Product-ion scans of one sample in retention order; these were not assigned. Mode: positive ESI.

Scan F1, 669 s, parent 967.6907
x: [967.6864,967.8593,967.9319]
abundance: [999,37,36]

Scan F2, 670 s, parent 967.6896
x: [967.6870,967.8597,967.9325]
abundance: [999,36,27]

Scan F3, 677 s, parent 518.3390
x: [63.0893,78.0237,114.0388,145.1396,169.9566,376.3176,405.2167,405.4983,462.2708,474.1964,475.2062,489.2211,490.2242,493.2129,503.2407]
abundance: [49,51,54,47,46,125,166,50,58,123,999,382,631,90,330]

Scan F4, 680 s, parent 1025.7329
x: [1025.7281,1025.9169,1025.9958]
abundance: [999,35,38]

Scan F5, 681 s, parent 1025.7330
x: [1025.7284,1025.9177,1025.9950]
abundance: [999,30,33]

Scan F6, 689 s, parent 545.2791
x: [544.3010,545.2775,545.3949]
abundance: [16,999,255]

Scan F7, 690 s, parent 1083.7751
x: [229.0441,759.1815,1083.7693]
abundance: [6,5,999]

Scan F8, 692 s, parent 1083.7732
x: [489.8963,1083.7689]
abundance: [5,999]

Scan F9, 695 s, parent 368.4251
x: [368.4240]
abundance: [999]

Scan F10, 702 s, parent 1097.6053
x: [68.9992,261.8734,341.7859,413.1889,520.3599,559.2937,560.2966,561.2996,607.0435,735.3793,922.0696]
abundance: [24,27,26,30,26,603,999,564,25,64,41]

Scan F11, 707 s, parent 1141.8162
x: [56.8924,60.9719,78.0409,85.0694,100.0358,156.0383,182.8400,229.1760,643.4016,674.8407,747.4280,901.4534,953.6465,1079.4202,1141.8104]
abundance: [10,11,12,10,12,12,13,12,18,13,12,11,13,11,999]

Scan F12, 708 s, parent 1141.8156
x: [83.0441,130.8311,205.1549,232.8527,317.3343,368.2024,435.0258,441.1936,445.9608,561.3671,589.3478,750.7399,751.3394,761.8252,1012.3274,1057.4275,1141.8110]
abundance: [17,16,16,18,17,16,17,17,19,17,18,27,19,16,18,18,999]

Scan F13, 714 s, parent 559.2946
x: [559.2929,559.4128]
abundance: [999,256]

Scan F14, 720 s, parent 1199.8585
x: [64.9346,108.9300,110.1150,114.0339,152.0209,193.0478,221.7509,260.9458,288.8383,290.2430,387.6934,439.6787,504.2868,529.8072,599.7338,644.8909,762.1281,956.9198,971.7112,1048.9849,1083.7614,1199.8525]
abundance: [21,23,26,25,25,29,27,26,25,24,26,27,23,28,26,23,26,27,27,29,26,999]

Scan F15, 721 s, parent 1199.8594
x: [141.0476,147.0364,155.8804,156.8410,184.2193,259.7219,296.3010,321.3434,322.0886,349.3424,352.2950,355.7262,498.5358,663.9163,817.7951,1028.5068,1143.2305,1157.9729,1199.8528]
abundance: [21,21,22,27,28,25,28,24,28,22,25,22,24,34,25,28,25,24,999]

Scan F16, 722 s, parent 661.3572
x: [128.0318,309.2783,311.2935,421.2659,422.2718,435.2821,436.2848,489.3546,541.4065,542.4114,574.4434,575.4453,643.4593,661.3557]
abundance: [8,18,6,48,10,29,8,7,29,9,20,6,7,999]

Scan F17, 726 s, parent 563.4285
x: [311.1458,312.1488,563.4267]
abundance: [127,17,999]

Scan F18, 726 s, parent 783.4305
x: [230.9924,270.9853,273.1795,274.1833,288.9960,329.0268,453.2782,555.2194,556.2225,557.2241,783.4273]
abundance: [14,116,99,13,25,48,15,999,247,18,474]

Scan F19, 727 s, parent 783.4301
x: [230.9927,270.9852,273.1796,274.1837,288.9958,307.2248,329.0262,453.2818,555.2196,556.2228,557.2228,783.4274]
abundance: [20,106,90,10,23,12,46,14,999,251,23,484]

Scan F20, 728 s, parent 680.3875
x: [236.1076,283.2618,297.2769,309.2763,311.2923,413.1834,467.2656,483.2621,484.2653,524.2892,550.3154,680.3851]
abundance: [13,11,8,12,16,18,7,388,106,8,9,999]

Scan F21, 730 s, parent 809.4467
x: [70.0940,146.8126,230.9918,259.0782,270.9848,273.1785,283.2595,288.9940,299.1950,329.0262,333.2396,547.0275,555.2184,556.2222,581.2343,582.2354,636.4260,705.5878,766.1632,809.4412]
abundance: [11,11,19,11,164,58,18,32,82,114,12,10,999,95,567,59,11,10,16,686]

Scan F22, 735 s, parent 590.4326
x: [58.9222,59.0510,62.0152,85.0618,136.8566,187.8701,190.0650,201.8085,213.1474,247.7794,259.1591,337.1585,339.1383,405.2152,545.9012,575.0758,590.4335]
abundance: [55,49,53,52,50,54,57,57,59,70,53,132,99,157,62,56,999]

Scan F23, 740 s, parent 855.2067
x: [60.0746,147.1707,230.9926,240.1300,392.9425,403.2155,413.7141,437.8283,629.1667,629.4075,691.5436,836.0396,855.2026]
abundance: [23,25,28,25,24,25,28,24,37,64,107,24,999]

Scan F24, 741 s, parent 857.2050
x: [134.1512,164.9602,218.1012,305.9897,424.2681,546.3789,589.4655,600.7644,691.5459,693.5456,800.1086,812.8004,834.6088,853.6373,857.2024]
abundance: [47,42,82,40,47,66,51,43,298,132,54,55,51,46,999]

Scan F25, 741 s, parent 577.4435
x: [320.2246,325.1610,326.1649,338.2330,405.2210,577.4418]
abundance: [12,135,21,6,8,999]

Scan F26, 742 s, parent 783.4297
x: [230.9940,270.9847,273.1793,285.2436,288.9960,307.2256,329.0263,453.2815,555.2188,556.2222,783.4261]
abundance: [11,99,102,11,22,11,50,17,999,180,484]

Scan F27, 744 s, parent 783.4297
x: [270.9847,273.1789,288.9958,307.2240,329.0257,453.2783,555.2186,556.2222,783.4257]
abundance: [110,93,21,14,58,20,999,173,399]

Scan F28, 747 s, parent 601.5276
x: [264.1932,569.4996,570.5010,601.5258]
abundance: [24,37,12,999]

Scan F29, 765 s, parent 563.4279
x: [311.1456,312.1493,334.2341,335.2381,563.4269]
abundance: [120,18,11,7,999]

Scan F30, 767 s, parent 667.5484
x: [195.1333,283.2622,309.2758,310.2813,311.2934,312.2975,513.3194,667.5454]
abundance: [6,171,12,13,176,21,6,999]

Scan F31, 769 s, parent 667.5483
x: [61.0153,88.0585,152.0106,154.0961,159.9996,195.1358,233.9032,283.2613,284.2658,309.2789,310.2823,311.2935,312.2964,316.3289,423.8501,527.2925,644.1122,667.5449]
abundance: [6,6,7,6,6,8,9,35,13,19,23,67,44,6,6,14,7,999]

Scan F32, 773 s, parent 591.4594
x: [311.1454,312.1490,365.1707,591.4570]
abundance: [194,23,7,999]

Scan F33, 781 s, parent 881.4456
x: [230.9899,248.9977,270.9847,288.9945,321.1790,322.1815,323.0376,323.1943,324.1950,329.0263,330.0276,357.2374,501.2807,503.2931,552.3490,603.2181,604.2222,605.2338,606.2377,881.4413]
abundance: [17,16,316,54,147,22,22,191,28,218,21,15,28,14,19,999,261,727,183,556]

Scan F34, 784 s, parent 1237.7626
x: [60.0170,82.8896,136.9266,185.0238,194.1517,247.9287,275.8287,286.7198,404.2864,466.2677,483.4209,537.2778,608.2415,629.3691,630.3735,631.3769,672.4062,1221.5057]
abundance: [12,15,14,15,16,15,14,15,16,15,28,15,22,544,999,523,24,25]

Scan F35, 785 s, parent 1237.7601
x: [56.0471,62.9292,73.9275,92.9165,135.1151,154.9725,180.9594,227.0363,234.1339,280.2293,392.4699,490.5681,575.2540,629.3704,630.3738,631.3760,670.3848,1105.4825,1141.7080,1203.2739,1235.5432]
abundance: [15,17,15,16,17,20,16,18,20,15,15,19,16,573,999,534,17,17,19,16,17]

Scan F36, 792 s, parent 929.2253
x: [56.0149,71.0813,103.9100,124.0323,138.1736,161.0404,210.9419,311.2673,313.0897,324.8292,334.7291,373.3446,388.4608,437.6683,498.1854,549.8839,625.4023,629.8169,670.3669,679.9859,752.2974,929.2208]
abundance: [69,60,60,64,57,69,65,70,61,66,61,61,69,78,75,63,60,72,77,64,69,999]

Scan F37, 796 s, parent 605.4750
x: [298.2759,299.2765,325.1609,326.1632,326.3047,327.3087,329.0280,605.4747]
abundance: [6,6,150,19,14,6,7,999]

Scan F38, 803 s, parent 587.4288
x: [73.9057,91.9844,149.0963,165.0908,193.0855,197.8352,219.7630,312.3260,404.9727,444.0740,447.8356,485.3576,503.3684,587.4205]
abundance: [54,51,63,476,288,71,55,60,66,59,64,999,120,620]

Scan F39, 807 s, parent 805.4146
x: [53.9022,61.0187,66.0792,92.0789,113.0226,152.8169,173.0441,185.0222,213.0362,223.9809,230.9935,270.9850,273.1802,288.9983,295.1625,324.9795,329.0274,358.9329,407.0867,412.8535,414.7471,414.8030,432.8796,454.2019,525.3022,549.2977,555.2193,571.8239,577.2039,697.7340,717.4345]
abundance: [27,24,30,34,27,32,49,37,32,34,34,249,111,58,130,31,112,31,32,31,32,37,30,35,404,191,999,33,957,36,30]

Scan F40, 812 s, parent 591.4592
x: [339.1769,340.1805,533.2529,591.4577]
abundance: [154,27,13,999]

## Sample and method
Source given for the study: environmental samples
Mass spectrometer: LTQ Orbitrap Elite
Run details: material: seawater or river water; extract: PPL solid-phase extraction; setting: pier ocean water; latitude and longitude as deposited: 32.58 N, 117.14 W; method: LC-MS/MS positive mode, LTQ Orbitrap Elite; site: Imperial Beach
Study: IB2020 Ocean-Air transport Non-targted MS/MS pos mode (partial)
